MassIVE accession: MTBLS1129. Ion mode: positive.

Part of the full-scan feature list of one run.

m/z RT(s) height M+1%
933.120 205 1.2e4 -
881.223 205 8.3e3 -
991.624 205 6.3e3 -
933.297 205 6.3e3 -
203.063 206 1.1e4 14
758.428 206 6.3e3 -
805.390 206 6.2e3 -
805.189 206 4.7e3 -
805.778 206 4.2e3 -
237.002 206 4.0e3 -
718.438 206 4.0e3 -
805.587 206 4.4e3 -
842.598 206 3.3e3 -
842.792 206 3.1e3 -
842.397 206 2.9e3 -
873.948 206 2.7e3 -
638.352 207 4.0e3 -
765.702 207 2.9e3 87
574.535 207 3.0e3 -
255.010 208 2.7e3 -
469.437 208 2.5e3 -
775.575 208 9.8e3 -
272.933 208 8.1e3 -
904.497 208 7.2e3 -
775.710 208 6.2e3 -
574.358 208 5.9e3 34
592.369 208 4.6e3 -
563.119 208 3.3e3 -
775.427 209 1.4e4 -
835.001 209 1.2e4 -
772.441 209 9.5e3 33
835.152 209 8.7e3 -
835.305 209 5.1e3 -
257.979 209 3.8e3 -
732.452 209 9.8e3 40
724.006 209 7.0e3 -
304.247 209 6.5e3 -
229.139 209 5.5e3 -
678.753 209 3.7e3 -
986.722 209 2.9e3 -
678.566 209 4.5e3 -
904.748 209 3.6e3 -
284.057 210 5.4e3 -
262.073 210 6.0e3 -
331.210 210 7.5e3 -
756.410 210 2.5e3 -
98.984 211 3.6e3 -
318.880 211 1.1e4 -
231.907 211 6.6e3 -
280.097 211 5.7e3 -
748.447 211 1.1e4 35
90.526 211 4.0e3 -
218.974 211 3.5e3 -
282.907 211 2.9e3 -
718.438 211 2.5e3 -
690.047 212 3.2e3 -
690.217 212 3.1e3 -
551.482 212 2.9e3 -
82.014 212 4.5e3 -
236.999 212 4.3e3 -
661.372 212 2.6e3 -
165.046 212 6.0e3 -
193.130 213 2.9e3 -
712.047 213 1.3e4 104
712.054 213 1.1e4 125
273.955 213 4.4e3 -
239.966 214 6.6e3 23
678.372 214 3.1e3 -
690.375 214 2.9e3 -
241.976 214 2.5e3 -
648.768 214 6.2e3 62
689.877 214 4.9e3 50
678.569 214 3.7e3 -
779.734 214 2.8e3 75
689.631 214 2.7e3 -
147.037 214 3.2e3 -
169.045 214 3.1e3 -
760.581 215 5.1e3 -
720.641 215 3.2e3 -
550.219 215 2.6e3 -
732.955 215 2.7e3 124
278.027 216 2.7e3 -
706.872 216 1.8e4 70
714.856 216 1.7e4 68
613.344 216 1.2e4 69
236.168 216 4.8e3 -
725.843 216 4.8e3 114
489.555 216 4.7e3 84
733.830 216 4.1e3 80
471.581 216 4.1e3 70
472.247 216 2.5e3 -
998.506 216 4.2e3 -
633.846 217 2.6e3 72
825.442 217 2.6e3 -
149.059 217 1.2e4 -
234.081 217 8.0e3 -
295.049 217 4.2e3 -
255.013 217 2.6e3 -
562.357 217 2.5e3 -
758.413 217 2.5e3 -
558.364 217 6.5e3 31
199.130 217 4.3e3 -
732.451 218 1.1e4 32
574.357 218 6.3e3 -
702.439 218 4.7e3 38
522.343 218 2.7e3 -
646.575 218 1.6e4 42
646.325 218 1.0e4 117
233.202 218 6.7e3 -
861.422 218 4.3e3 164
656.061 218 2.9e3 -
656.311 218 2.8e3 -
861.434 218 4.2e3 166
312.153 218 3.7e3 -
736.399 219 9.5e3 47
736.648 219 8.4e3 -
234.203 219 3.3e3 -
768.592 219 3.1e3 -
921.903 219 2.8e3 -
768.420 219 2.8e3 -
218.151 220 4.5e3 -
884.682 221 1.3e4 -
884.481 221 9.8e3 -
737.233 221 9.7e3 121
885.084 221 6.8e3 -
884.279 221 4.1e3 -
743.560 221 2.7e3 -
737.403 221 1.4e4 -
884.882 221 1.1e4 -
737.736 221 7.7e3 -
737.067 221 4.6e3 -
885.281 221 4.4e3 -
231.907 221 5.6e3 -
740.419 221 3.0e3 -
786.599 222 2.9e3 -
593.333 222 7.7e3 34
147.035 223 3.4e3 -
814.636 223 4.0e3 -
317.152 224 1.3e4 37
326.157 224 7.2e3 44
470.263 224 4.7e3 -
814.836 224 4.5e3 -
617.327 224 3.5e3 -
815.036 224 3.4e3 -
359.128 224 2.5e3 -
298.179 224 6.5e3 35
633.290 224 3.5e3 -
591.321 224 3.3e3 -
318.165 224 2.6e3 -
754.435 224 4.5e3 -
337.226 225 3.0e3 -
101.949 225 3.3e3 -
239.966 225 7.0e3 -
81.520 225 1.2e4 -
914.495 226 5.6e3 -
219.896 226 2.7e3 -
761.744 226 7.9e3 116
914.096 226 7.9e3 -
914.293 226 7.8e3 -
913.892 226 6.9e3 -
257.975 226 3.5e3 -
913.693 226 2.9e3 -
768.239 226 2.8e3 95
761.911 227 9.7e3 -
56.966 227 2.5e3 -
255.010 227 2.5e3 -
115.961 227 2.5e3 -
385.147 227 1.3e4 16
784.580 227 3.2e3 -
732.449 228 8.7e3 41
231.907 228 5.0e3 -
61.008 228 4.2e3 -
73.532 228 2.9e3 -
806.566 228 2.5e3 -
282.907 229 2.9e3 -
782.569 229 5.6e3 -
204.174 229 4.1e3 -
562.357 229 1.3e4 27
758.568 229 8.4e3 -
508.327 229 4.4e3 -
844.251 229 4.3e3 -
844.450 229 4.1e3 -
871.977 230 4.8e3 75
676.799 230 4.7e3 77
844.055 230 3.5e3 -
315.176 230 3.1e3 -
770.429 230 1.2e4 35
399.769 230 4.5e3 -
256.954 230 2.8e3 -
478.328 230 2.7e3 -
398.760 231 3.1e3 52
361.200 231 4.1e3 -
740.475 231 8.2e3 -
418.208 231 2.7e3 -
576.807 232 2.0e4 -
320.672 232 1.6e4 36
574.358 232 7.4e3 -
741.477 232 6.8e3 -
756.951 232 6.7e3 -
409.713 232 5.2e3 48
716.730 232 5.1e3 -
558.607 232 5.0e3 -
598.355 232 2.6e3 -
736.242 232 1.3e4 -
719.478 232 4.2e3 -
736.603 232 3.9e3 -
950.635 232 3.8e3 -
702.446 232 2.8e3 -
758.566 234 8.4e3 -
750.455 234 3.6e3 -
704.458 235 1.9e4 37
726.442 235 1.4e4 32
542.368 235 7.1e3 -
561.385 235 3.7e3 -
834.365 235 4.7e3 -
903.810 235 4.0e3 -
784.581 236 4.4e3 -
775.063 236 4.4e3 -
942.694 236 4.5e3 -
723.186 236 4.2e3 -
723.455 236 3.3e3 -
831.740 236 5.7e3 -
787.598 236 4.0e3 -
847.636 236 3.2e3 -
962.263 236 3.8e3 -
823.306 236 3.6e3 -
678.119 236 3.2e3 -
883.409 237 1.1e4 -
785.372 237 8.6e3 -
950.238 237 4.0e3 -
744.083 237 5.4e3 -
783.571 237 4.4e3 -
780.553 237 4.3e3 -
942.368 237 1.2e4 -
942.232 237 1.2e4 -
883.848 237 2.6e3 -
761.588 238 9.3e3 -
883.657 238 6.3e3 -
759.574 238 4.3e3 -
744.190 238 3.9e3 -
757.254 238 1.3e4 -
883.598 238 7.9e3 -
797.215 238 9.5e3 -
890.715 238 8.7e3 -
786.597 238 6.9e3 64
723.050 238 4.0e3 -
873.144 238 3.9e3 -
688.779 238 3.3e3 -
810.170 238 2.5e3 -
782.563 239 7.9e3 -
760.583 239 1.7e4 -
883.348 239 1.0e4 -
890.593 239 6.6e3 -
658.747 239 5.3e3 -
946.625 239 3.4e3 -
810.601 239 3.2e3 -
806.557 239 2.5e3 -
774.910 240 3.8e3 -
724.421 240 9.6e3 -
714.708 240 4.2e3 -
559.367 240 3.4e3 -
834.446 240 3.1e3 -
540.351 240 3.1e3 -
784.582 241 3.8e3 -
198.941 241 1.3e4 -
231.910 241 8.1e3 -
273.956 241 7.0e3 -
756.459 241 4.2e3 -
942.572 241 3.9e3 -
239.966 242 4.3e3 -
141.957 242 2.8e3 -
732.455 242 7.3e3 -
837.603 242 2.7e3 -
659.255 242 2.6e3 -
723.522 243 5.1e3 -
272.936 243 4.4e3 -
688.645 243 4.1e3 -
799.103 243 3.8e3 -
512.197 244 9.8e3 20
658.250 244 8.1e3 -
657.235 244 8.9e3 -
366.140 244 8.9e3 -
784.578 245 3.0e3 -
704.458 245 1.1e4 32
726.439 245 1.1e4 -
782.572 245 6.2e3 -
528.353 245 3.2e3 -
724.420 245 6.8e3 49
805.733 246 2.9e3 -
841.281 247 3.4e3 -
783.561 247 3.2e3 -
758.574 247 5.2e3 -
748.479 248 7.4e3 -
296.119 248 3.8e3 -
718.751 248 3.9e3 -
299.110 248 3.8e3 -
700.463 248 1.5e4 35
933.887 248 2.7e3 -
757.411 248 3.9e3 -
756.430 249 4.2e3 -
805.886 249 3.4e3 -
808.585 249 2.5e3 -
756.418 249 4.4e3 -
991.056 249 4.3e3 -
989.889 250 2.5e3 -
754.415 250 1.9e4 36
375.234 250 3.6e3 -
500.322 250 3.1e3 -
698.447 250 2.6e3 -
255.942 250 6.6e3 -
732.454 251 6.5e3 -
213.145 252 3.4e3 -
393.226 252 2.9e3 -
237.002 253 3.6e3 -
163.054 253 1.5e4 -
175.143 253 9.1e3 -
266.174 253 4.3e3 -
758.567 253 4.0e3 -
164.058 253 3.5e3 -
357.136 253 3.2e3 -
397.166 253 3.2e3 -
205.089 254 2.9e3 -
782.565 255 3.6e3 -
231.907 255 4.4e3 -
786.589 256 3.8e3 -
929.037 256 7.5e3 -
786.423 256 4.8e3 -
761.587 256 3.4e3 -
470.137 256 2.5e3 -
851.704 257 7.5e3 -
702.442 257 5.6e3 43
239.966 257 5.1e3 -
439.163 257 4.0e3 -
852.119 257 3.8e3 -
758.582 257 3.2e3 -
756.452 257 2.6e3 -
290.074 257 7.4e3 -
292.073 257 3.4e3 -
189.121 257 3.1e3 -
929.313 258 7.5e3 -
202.216 258 5.5e3 -
389.163 258 4.0e3 -
786.604 258 3.4e3 -
239.966 259 5.7e3 -
353.230 259 5.7e3 -
273.958 259 2.5e3 -
272.936 260 5.6e3 -
219.896 260 2.7e3 -
126.989 260 3.0e3 -
761.601 260 2.8e3 -
199.184 261 8.7e3 -
239.969 261 5.7e3 -
236.999 262 4.1e3 -
716.730 262 8.6e3 -
275.039 263 1.0e4 -
277.038 263 6.8e3 -
786.588 263 2.9e3 -
273.955 264 2.9e3 -
272.936 264 5.8e3 -
163.073 264 2.5e3 -
218.974 264 2.5e3 -
246.151 264 6.1e3 -
732.484 265 3.7e3 -
229.139 265 2.5e3 -
216.101 265 3.5e3 -
282.907 265 2.7e3 -
181.086 265 9.3e3 -
231.907 265 5.2e3 -
255.010 265 2.5e3 -
210.185 266 3.3e3 -
239.966 266 6.0e3 -
742.455 266 2.0e4 33
584.359 266 5.2e3 -
741.457 266 3.4e3 -
257.975 266 2.9e3 -
275.039 267 1.0e4 -
277.035 267 6.5e3 -
90.526 268 3.5e3 -
329.158 268 2.6e3 -
218.151 269 3.7e3 -
761.587 270 2.9e3 -
272.933 270 6.6e3 -
231.910 270 4.6e3 -
192.137 270 2.6e3 -
273.956 271 6.5e3 -
280.097 271 5.0e3 -
141.958 271 4.2e3 -
90.526 271 4.0e3 -
927.348 271 3.7e3 -
927.087 271 2.8e3 88
167.548 272 3.1e3 -
927.217 272 4.6e3 -
927.471 272 4.0e3 -
181.122 272 2.8e3 -
353.147 272 2.8e3 -
257.975 272 2.9e3 -
557.221 274 7.3e3 25
272.936 274 6.6e3 -
786.596 274 2.6e3 -
141.982 275 4.0e3 -
